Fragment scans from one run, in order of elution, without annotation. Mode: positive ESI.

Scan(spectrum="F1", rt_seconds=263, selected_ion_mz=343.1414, ms2={105.032: 37, 106.035: 3, 117.036: 3, 157.101: 3, 163.073: 100, 163.115: 3, 164.076: 11, 171.097: 3, 189.085: 4, 189.112: 5, 192.002: 3, 211.138: 4, 215.128: 3, 248.100: 3, 293.203: 4, 311.217: 4, 327.074: 5, 341.258: 3})

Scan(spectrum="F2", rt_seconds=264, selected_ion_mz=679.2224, ms2={222.140: 3, 335.186: 3, 337.102: 56, 337.209: 3, 338.107: 11, 339.104: 3, 349.200: 5, 352.212: 3, 363.093: 3, 365.135: 100, 366.137: 27, 367.142: 8, 382.897: 3, 440.729: 3, 512.818: 3, 651.847: 3, 660.050: 3, 676.331: 3})

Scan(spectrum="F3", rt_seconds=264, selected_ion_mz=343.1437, ms2={95.084: 4, 105.031: 38, 106.036: 9, 109.062: 3, 109.098: 3, 137.054: 3, 143.104: 4, 163.073: 100, 164.076: 16, 170.095: 4, 181.117: 3, 189.113: 4, 211.133: 4, 221.118: 4, 230.064: 3, 247.071: 3, 272.159: 4, 324.232: 3})

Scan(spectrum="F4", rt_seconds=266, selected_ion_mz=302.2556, ms2={95.082: 5, 106.062: 7, 149.060: 5, 183.172: 8, 200.199: 3, 225.150: 3, 234.217: 3, 236.235: 19, 237.238: 5, 238.254: 4, 248.235: 5, 264.230: 5, 266.245: 100, 266.287: 3, 267.250: 25, 268.254: 3, 283.044: 3, 284.255: 13})

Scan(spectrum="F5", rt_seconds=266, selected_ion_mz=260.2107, ms2={95.082: 12, 105.030: 10, 106.066: 14, 106.085: 100, 113.058: 11, 115.076: 12, 119.049: 10, 137.024: 13, 155.141: 12, 167.134: 11, 197.046: 11, 199.066: 11, 199.168: 46, 224.052: 10, 231.115: 13, 242.207: 31, 258.136: 11, 258.230: 14})

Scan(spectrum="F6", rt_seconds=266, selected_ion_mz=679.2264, ms2={105.032: 2, 116.081: 2, 123.081: 2, 328.196: 3, 333.182: 3, 337.102: 39, 338.104: 10, 356.674: 3, 365.134: 100, 365.221: 3, 366.137: 21, 367.140: 4, 383.083: 3, 391.204: 3, 397.170: 3, 498.299: 3, 552.661: 3, 589.651: 3})

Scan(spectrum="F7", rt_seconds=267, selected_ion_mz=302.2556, ms2={105.031: 15, 111.058: 9, 111.083: 13, 113.057: 12, 137.061: 11, 180.096: 9, 214.083: 11, 234.087: 10, 236.235: 15, 244.102: 9, 247.088: 9, 249.209: 10, 266.246: 100, 267.247: 20, 283.234: 9, 284.257: 21, 285.283: 16, 290.179: 10})

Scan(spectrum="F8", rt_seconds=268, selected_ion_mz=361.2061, ms2={105.031: 29, 106.036: 7, 123.043: 2, 123.116: 3, 129.090: 3, 143.104: 6, 149.092: 3, 163.074: 100, 164.077: 9, 213.168: 3, 228.103: 3, 229.088: 3, 265.092: 3, 281.180: 3, 307.193: 3, 324.089: 3, 329.241: 3, 351.765: 3})

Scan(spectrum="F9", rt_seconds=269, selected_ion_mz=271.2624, ms2={130.054: 8, 147.120: 9, 154.130: 10, 169.089: 8, 191.144: 8, 197.007: 9, 205.166: 9, 209.077: 8, 211.204: 8, 219.013: 8, 219.042: 12, 231.046: 9, 232.126: 8, 235.204: 12, 240.229: 100, 247.055: 9, 250.058: 9, 254.245: 26})

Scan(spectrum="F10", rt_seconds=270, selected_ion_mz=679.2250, ms2={110.974: 3, 151.082: 6, 209.146: 3, 321.061: 3, 334.283: 3, 337.102: 71, 337.163: 5, 338.107: 19, 339.104: 4, 351.210: 3, 361.197: 4, 365.133: 100, 366.136: 25, 367.144: 9, 399.243: 3, 431.227: 3, 527.820: 3, 579.322: 3})

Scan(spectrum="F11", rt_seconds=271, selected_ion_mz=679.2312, ms2={325.691: 2, 337.103: 58, 338.104: 14, 339.107: 4, 339.178: 3, 361.170: 3, 363.183: 2, 365.134: 100, 366.135: 25, 367.143: 5, 367.245: 4, 402.727: 2, 411.133: 3, 428.243: 3, 498.117: 2, 535.255: 2, 541.251: 3, 677.415: 4})

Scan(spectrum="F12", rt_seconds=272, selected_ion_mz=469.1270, ms2={132.105: 72, 150.067: 97, 166.115: 76, 223.163: 83, 231.061: 79, 233.074: 97, 252.153: 76, 261.103: 100, 293.171: 76, 314.152: 76, 318.072: 86, 318.174: 86, 347.212: 83, 373.252: 76, 423.050: 76, 451.234: 83, 457.727: 86, 467.113: 79})

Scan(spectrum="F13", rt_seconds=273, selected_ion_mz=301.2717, ms2={93.055: 4, 95.085: 3, 105.035: 7, 108.057: 4, 113.059: 10, 156.073: 3, 177.089: 10, 193.120: 3, 235.079: 4, 240.230: 100, 241.233: 23, 242.232: 5, 257.026: 4, 258.240: 5, 267.192: 5, 281.094: 4, 285.272: 4, 299.168: 4})

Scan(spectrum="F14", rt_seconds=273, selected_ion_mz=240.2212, ms2={105.032: 100, 105.059: 8, 117.092: 7, 121.099: 6, 138.083: 9, 142.012: 8, 145.068: 7, 154.194: 6, 163.074: 79, 165.076: 7, 177.091: 8, 183.171: 24, 200.124: 8, 217.116: 7, 220.020: 7, 220.182: 7, 223.160: 8, 237.095: 8})

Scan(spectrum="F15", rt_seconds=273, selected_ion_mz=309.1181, ms2={91.054: 48, 105.030: 44, 118.908: 44, 135.041: 54, 137.054: 42, 145.099: 44, 149.092: 44, 161.058: 46, 165.961: 44, 193.118: 100, 205.169: 50, 209.152: 44, 244.142: 44, 247.080: 50, 252.059: 44, 269.117: 48, 288.161: 46, 307.181: 83})

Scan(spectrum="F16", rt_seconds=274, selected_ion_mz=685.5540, ms2={97.101: 6, 144.071: 6, 188.116: 6, 191.105: 6, 240.230: 100, 241.230: 26, 247.143: 6, 263.076: 6, 307.269: 6, 343.293: 66, 344.292: 12, 347.186: 8, 365.271: 11, 427.733: 6, 446.672: 6, 471.250: 6, 512.702: 6, 683.337: 9})

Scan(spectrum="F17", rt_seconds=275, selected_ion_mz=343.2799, ms2={105.032: 5, 163.073: 13, 164.076: 2, 240.230: 100, 241.233: 19, 242.233: 2})

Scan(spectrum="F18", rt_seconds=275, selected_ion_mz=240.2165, ms2={105.033: 40, 123.114: 9, 149.055: 10, 163.073: 100, 164.077: 12, 165.069: 9, 179.137: 8, 183.132: 8, 193.095: 10, 195.998: 9, 201.103: 9, 210.064: 9, 220.023: 8, 225.080: 8, 238.138: 10})

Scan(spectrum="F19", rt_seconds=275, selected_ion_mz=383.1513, ms2={100.969: 62, 117.070: 60, 121.102: 57, 123.083: 57, 155.101: 55, 178.996: 67, 183.097: 55, 189.072: 60, 209.118: 67, 233.105: 57, 237.111: 60, 241.141: 62, 279.131: 55, 296.089: 55, 323.145: 100, 333.016: 57, 340.064: 62, 345.106: 64})

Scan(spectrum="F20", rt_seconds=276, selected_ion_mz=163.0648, ms2={105.032: 100, 106.034: 5, 129.022: 6, 142.826: 7, 145.058: 6, 147.028: 8, 154.152: 8})

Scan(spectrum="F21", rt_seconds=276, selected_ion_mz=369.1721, ms2={121.042: 35, 123.078: 41, 146.061: 38, 149.087: 37, 153.028: 34, 163.075: 38, 167.105: 34, 169.124: 44, 209.028: 38, 210.102: 35, 215.033: 40, 226.113: 41, 243.121: 35, 251.042: 44, 350.211: 38, 366.135: 100, 367.137: 79, 367.211: 56})

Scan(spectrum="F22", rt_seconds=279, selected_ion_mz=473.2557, ms2={101.058: 10, 111.042: 26, 112.048: 3, 129.053: 8, 165.088: 4, 183.100: 8, 201.110: 44, 202.115: 6, 255.158: 17, 256.165: 5, 273.166: 17, 274.173: 3, 345.224: 2, 383.209: 3, 401.214: 100, 402.218: 17, 403.220: 6, 455.267: 3})

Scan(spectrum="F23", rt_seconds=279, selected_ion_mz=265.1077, ms2={111.041: 17, 129.020: 15, 141.020: 30, 147.029: 24, 165.037: 16, 166.997: 27, 185.010: 46, 201.112: 17, 203.022: 35, 221.031: 31, 222.036: 13, 229.089: 100, 234.090: 13, 247.126: 15, 257.066: 61, 258.064: 15, 259.070: 16, 263.120: 18})

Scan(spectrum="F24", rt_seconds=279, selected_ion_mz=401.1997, ms2={101.056: 19, 107.084: 12, 109.101: 18, 111.043: 22, 129.054: 25, 165.086: 12, 183.097: 12, 185.082: 13, 189.109: 19, 201.108: 100, 202.117: 27, 227.126: 14, 255.160: 19, 265.111: 13, 273.169: 25, 317.884: 14, 399.234: 29, 399.305: 12})

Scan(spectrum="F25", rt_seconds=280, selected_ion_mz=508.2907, ms2={101.058: 12, 111.043: 21, 129.051: 6, 165.087: 2, 201.109: 21, 202.113: 3, 265.116: 9, 273.169: 100, 274.170: 16, 291.179: 6, 401.215: 87, 402.218: 23, 403.218: 6, 473.272: 97, 474.274: 19, 475.274: 5, 491.282: 14, 492.289: 5})

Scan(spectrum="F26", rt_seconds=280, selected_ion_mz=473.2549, ms2={101.056: 17, 105.071: 17, 124.947: 16, 125.094: 19, 129.054: 22, 172.116: 16, 201.109: 64, 202.115: 39, 203.112: 18, 257.160: 17, 261.104: 24, 262.109: 20, 273.163: 17, 285.185: 18, 401.214: 100, 402.224: 21, 403.725: 17, 418.263: 20})

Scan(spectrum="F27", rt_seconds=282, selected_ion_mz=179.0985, ms2={101.952: 8, 103.050: 9, 105.032: 14, 105.067: 13, 115.049: 16, 116.008: 14, 118.076: 20, 123.042: 100, 131.050: 11, 135.944: 8, 137.061: 8, 139.015: 8, 146.068: 7, 147.040: 7, 150.069: 7, 161.095: 84, 162.099: 17, 177.087: 12})

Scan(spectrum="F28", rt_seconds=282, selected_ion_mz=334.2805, ms2={91.052: 7, 105.032: 52, 106.035: 7, 109.105: 5, 123.036: 5, 135.115: 5, 149.058: 100, 150.060: 19, 151.099: 5, 153.023: 5, 157.081: 5, 167.003: 6, 196.996: 6, 280.264: 6, 293.123: 5, 294.094: 6, 298.275: 6, 316.280: 44})

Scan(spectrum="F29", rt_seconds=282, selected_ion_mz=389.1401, ms2={105.030: 50, 117.066: 44, 140.045: 43, 141.127: 44, 143.106: 41, 155.049: 44, 167.070: 76, 205.049: 44, 220.117: 46, 223.092: 50, 251.042: 100, 251.094: 50, 253.070: 41, 257.220: 43, 271.081: 43, 282.064: 44, 348.031: 43, 387.240: 43})

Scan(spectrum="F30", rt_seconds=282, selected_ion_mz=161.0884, ms2={100.072: 8, 103.056: 15, 105.032: 100, 105.072: 15, 106.072: 8, 115.049: 6, 116.057: 9, 117.069: 27, 118.079: 8, 122.051: 9, 125.100: 8, 131.046: 9, 132.103: 12, 146.070: 8, 147.076: 9, 152.117: 8})

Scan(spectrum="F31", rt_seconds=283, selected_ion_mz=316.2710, ms2={105.032: 7, 109.100: 2, 123.115: 2, 137.129: 2, 149.058: 44, 150.061: 7, 177.088: 4, 197.188: 4, 214.214: 3, 250.249: 14, 251.253: 5, 263.236: 3, 278.242: 3, 280.261: 100, 281.264: 23, 282.266: 3, 292.051: 2, 298.273: 10})

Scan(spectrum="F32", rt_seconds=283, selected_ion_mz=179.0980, ms2={103.055: 17, 105.031: 42, 113.963: 21, 115.055: 35, 117.075: 17, 118.073: 31, 119.958: 17, 123.040: 51, 133.014: 15, 134.052: 17, 139.016: 33, 146.072: 17, 146.958: 14, 147.034: 17, 159.138: 18, 161.095: 100, 170.043: 15, 177.089: 59})

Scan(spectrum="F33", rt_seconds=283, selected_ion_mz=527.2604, ms2={139.073: 67, 143.105: 85, 151.106: 64, 159.116: 72, 185.074: 62, 189.082: 74, 190.158: 62, 216.051: 64, 219.086: 59, 262.112: 100, 275.093: 59, 317.243: 74, 365.134: 90, 367.232: 69, 394.234: 64, 440.287: 59, 495.331: 62, 525.262: 74})

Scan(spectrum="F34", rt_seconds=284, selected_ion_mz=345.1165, ms2={105.032: 37, 163.074: 100, 164.077: 19, 177.089: 18, 240.232: 7})

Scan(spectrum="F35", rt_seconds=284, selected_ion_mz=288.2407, ms2={93.072: 21, 106.084: 44, 118.910: 14, 153.072: 16, 159.116: 18, 174.106: 15, 199.060: 21, 207.135: 19, 215.137: 14, 216.162: 16, 227.197: 100, 228.202: 45, 239.120: 18, 241.070: 16, 251.131: 18, 265.921: 15, 270.279: 25, 286.278: 18})

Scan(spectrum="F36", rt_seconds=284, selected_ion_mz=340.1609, ms2={105.032: 21, 106.035: 2, 123.042: 2, 163.073: 5, 177.089: 100, 178.092: 12, 179.093: 1, 195.099: 3, 201.110: 12, 202.111: 3, 338.105: 2})

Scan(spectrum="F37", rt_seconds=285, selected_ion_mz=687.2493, ms2={178.999: 6, 197.007: 5, 245.075: 6, 269.072: 5, 345.128: 100, 346.132: 24, 347.126: 5, 361.098: 6, 362.106: 4, 365.134: 59, 365.188: 5, 366.139: 13, 367.110: 73, 368.114: 15, 379.102: 8, 683.236: 5, 684.238: 18, 685.236: 8})

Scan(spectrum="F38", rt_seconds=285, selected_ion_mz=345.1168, ms2={105.032: 34, 163.074: 100, 164.076: 18, 177.089: 14})

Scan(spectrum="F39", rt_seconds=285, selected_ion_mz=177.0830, ms2={77.065: 3, 96.991: 3, 104.891: 3, 105.032: 100, 106.035: 14, 118.077: 3, 123.042: 27, 125.049: 4, 128.988: 4, 129.022: 3, 143.080: 4, 147.034: 3, 149.063: 3, 151.072: 3, 158.084: 4, 166.059: 4, 175.110: 5, 175.149: 3})

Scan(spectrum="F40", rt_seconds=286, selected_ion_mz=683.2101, ms2={107.086: 8, 120.999: 8, 177.091: 10, 185.009: 11, 240.059: 12, 305.845: 9, 333.865: 8, 337.104: 38, 338.107: 26, 345.127: 46, 365.134: 100, 366.137: 54, 367.141: 17, 367.204: 8, 378.200: 8, 379.103: 10, 477.263: 9, 676.171: 9})

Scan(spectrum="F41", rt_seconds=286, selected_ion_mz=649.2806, ms2={99.043: 7, 111.042: 36, 113.059: 7, 127.075: 15, 137.061: 11, 149.094: 5, 155.068: 100, 156.072: 10, 173.078: 20, 175.067: 8, 217.104: 32, 327.144: 6, 337.102: 88, 338.104: 7, 347.182: 5, 365.125: 7, 561.255: 10, 605.280: 15})

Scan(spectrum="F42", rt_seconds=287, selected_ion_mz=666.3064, ms2={111.042: 28, 113.059: 14, 127.074: 9, 155.068: 88, 156.071: 10, 173.080: 23, 199.092: 5, 209.083: 3, 217.105: 22, 344.120: 3, 365.134: 4, 366.138: 5, 605.277: 4, 649.304: 100, 650.308: 50, 651.309: 12, 652.308: 5, 663.284: 3})

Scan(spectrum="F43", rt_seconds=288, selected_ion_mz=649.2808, ms2={111.042: 19, 113.061: 11, 125.058: 5, 127.074: 10, 137.056: 11, 155.068: 60, 156.074: 7, 173.079: 8, 209.134: 6, 217.105: 16, 335.219: 6, 336.215: 7, 337.102: 100, 338.105: 13, 339.107: 8, 389.183: 6, 605.284: 12, 632.353: 6})

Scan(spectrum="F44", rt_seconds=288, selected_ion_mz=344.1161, ms2={105.031: 29, 106.035: 3, 107.007: 2, 111.044: 3, 145.012: 3, 155.070: 2, 155.099: 2, 163.073: 100, 164.077: 13, 165.074: 4, 165.135: 3, 229.034: 2, 273.060: 6, 291.206: 4, 309.203: 4, 310.245: 2, 327.214: 3, 342.243: 2})

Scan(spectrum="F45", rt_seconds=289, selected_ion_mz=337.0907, ms2={137.091: 8, 154.092: 9, 155.059: 8, 164.077: 8, 164.969: 7, 191.053: 7, 212.101: 8, 212.231: 8, 213.112: 7, 226.059: 8, 236.160: 8, 240.167: 7, 243.109: 9, 264.926: 9, 277.171: 7, 295.189: 7, 308.103: 8, 335.214: 100})

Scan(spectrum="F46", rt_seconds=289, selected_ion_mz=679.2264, ms2={105.069: 3, 150.094: 4, 171.121: 3, 179.004: 3, 215.806: 3, 261.113: 3, 288.285: 5, 335.215: 22, 336.217: 5, 337.103: 60, 337.230: 5, 338.106: 10, 365.133: 100, 366.138: 23, 367.137: 4, 439.169: 6, 454.822: 3, 467.523: 3})

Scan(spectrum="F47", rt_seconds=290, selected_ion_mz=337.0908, ms2={97.065: 9, 157.086: 10, 167.034: 9, 193.120: 10, 213.040: 10, 226.044: 11, 257.252: 10, 265.085: 11, 279.101: 11, 283.187: 13, 293.205: 10, 316.283: 12, 317.294: 10, 331.222: 10, 334.293: 10, 335.176: 18, 335.216: 100, 335.295: 18})

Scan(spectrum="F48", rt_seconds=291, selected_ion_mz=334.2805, ms2={105.032: 19, 106.036: 12, 121.042: 6, 149.057: 100, 150.061: 16, 169.116: 7, 178.135: 7, 180.997: 6, 207.135: 7, 218.002: 6, 235.033: 6, 236.091: 9, 265.117: 7, 277.177: 7, 302.164: 8, 308.763: 7, 316.283: 15, 332.315: 48})

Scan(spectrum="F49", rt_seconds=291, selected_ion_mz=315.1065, ms2={97.095: 4, 105.032: 26, 106.032: 5, 113.059: 5, 135.119: 6, 139.112: 6, 149.057: 100, 149.099: 4, 150.062: 6, 155.104: 5, 173.093: 4, 177.088: 11, 178.089: 6, 181.039: 4, 280.258: 7, 297.194: 5, 297.300: 5, 313.162: 6})

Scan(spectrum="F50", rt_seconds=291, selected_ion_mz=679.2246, ms2={119.086: 2, 143.132: 3, 168.972: 3, 219.101: 3, 335.294: 3, 337.102: 58, 337.191: 3, 338.105: 16, 353.198: 3, 361.878: 3, 365.133: 100, 366.137: 19, 367.140: 6, 448.164: 3, 550.126: 3, 626.579: 3, 677.346: 4, 677.386: 4})

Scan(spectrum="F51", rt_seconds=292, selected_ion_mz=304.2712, ms2={109.097: 8, 117.993: 9, 118.086: 8, 125.058: 8, 193.194: 9, 201.026: 9, 251.240: 22, 256.262: 20, 267.189: 11, 268.261: 45, 270.247: 8, 270.286: 11, 286.271: 100, 287.275: 19, 289.174: 9, 294.158: 8, 294.210: 8, 301.095: 9})

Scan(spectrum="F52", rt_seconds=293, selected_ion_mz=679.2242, ms2={139.110: 2, 177.113: 2, 199.122: 2, 211.068: 2, 287.179: 2, 295.104: 2, 318.171: 2, 321.100: 2, 337.103: 37, 338.105: 14, 351.219: 2, 351.955: 2, 365.134: 100, 366.137: 26, 367.138: 10, 419.084: 2, 506.673: 2, 675.302: 2})

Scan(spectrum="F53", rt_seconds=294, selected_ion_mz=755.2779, ms2={105.070: 51, 111.079: 57, 117.068: 73, 133.059: 71, 157.099: 53, 195.099: 55, 200.142: 57, 208.132: 51, 253.157: 76, 254.165: 65, 365.133: 100, 431.202: 53, 455.212: 67, 473.289: 55, 515.234: 69, 575.239: 59, 683.875: 57, 753.282: 53})

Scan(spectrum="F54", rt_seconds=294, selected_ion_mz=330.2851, ms2={92.057: 4, 105.032: 23, 109.099: 5, 113.089: 4, 122.926: 4, 133.100: 4, 139.073: 4, 149.058: 100, 150.061: 10, 173.080: 4, 179.003: 4, 189.162: 4, 197.007: 4, 202.093: 5, 277.214: 4, 287.156: 6, 293.205: 6, 294.217: 4})

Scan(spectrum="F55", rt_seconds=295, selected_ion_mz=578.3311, ms2={133.089: 11, 227.125: 12, 245.141: 18, 261.106: 41, 300.153: 11, 337.101: 100, 338.107: 32, 355.203: 13, 365.134: 24, 366.139: 23, 373.218: 20, 374.225: 12, 387.232: 23, 388.235: 18, 401.215: 12, 415.223: 11, 543.315: 25, 544.321: 18})

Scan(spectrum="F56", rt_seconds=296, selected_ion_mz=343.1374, ms2={105.032: 44, 123.123: 3, 137.054: 3, 151.145: 2, 155.084: 3, 163.073: 100, 163.115: 3, 164.077: 15, 193.117: 2, 203.140: 3, 210.996: 3, 217.046: 3, 240.233: 4, 243.177: 2, 283.261: 3, 306.284: 4, 309.199: 3, 341.259: 3})

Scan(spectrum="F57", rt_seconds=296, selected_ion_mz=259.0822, ms2={95.084: 56, 105.034: 59, 117.090: 100, 124.089: 56, 143.101: 56, 148.120: 51, 156.093: 78, 157.018: 59, 161.095: 54, 163.067: 54, 168.140: 49, 173.095: 54, 217.082: 100, 222.015: 78, 233.105: 54, 236.089: 66, 257.068: 56, 257.245: 90})

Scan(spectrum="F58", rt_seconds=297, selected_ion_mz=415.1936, ms2={91.001: 5, 99.044: 6, 105.067: 9, 107.085: 10, 117.069: 5, 119.083: 100, 133.059: 8, 134.066: 5, 135.079: 14, 149.057: 10, 163.072: 6, 177.091: 9, 227.125: 8, 296.150: 5, 335.152: 6, 342.199: 5, 360.080: 6, 412.257: 7})

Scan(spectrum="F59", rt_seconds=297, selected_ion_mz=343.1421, ms2={105.032: 53, 106.036: 5, 107.084: 2, 145.051: 3, 148.810: 2, 149.143: 2, 163.073: 100, 163.108: 2, 163.957: 3, 164.077: 12, 191.103: 2, 212.066: 3, 221.112: 3, 241.228: 2, 243.233: 2, 263.079: 3, 267.120: 3, 308.197: 3})

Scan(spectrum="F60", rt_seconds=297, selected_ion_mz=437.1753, ms2={97.063: 55, 107.082: 55, 132.064: 55, 134.100: 58, 135.078: 65, 175.144: 65, 213.057: 55, 258.040: 58, 259.143: 58, 265.108: 60, 268.124: 55, 275.198: 65, 290.040: 75, 318.714: 60, 360.669: 63, 391.358: 58, 435.219: 63, 435.265: 100})

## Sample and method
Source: Homo sapiens
MS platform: maXis
Study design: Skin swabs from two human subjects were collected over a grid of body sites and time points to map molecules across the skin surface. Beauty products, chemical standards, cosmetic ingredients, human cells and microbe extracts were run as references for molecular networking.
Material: skin swab
Data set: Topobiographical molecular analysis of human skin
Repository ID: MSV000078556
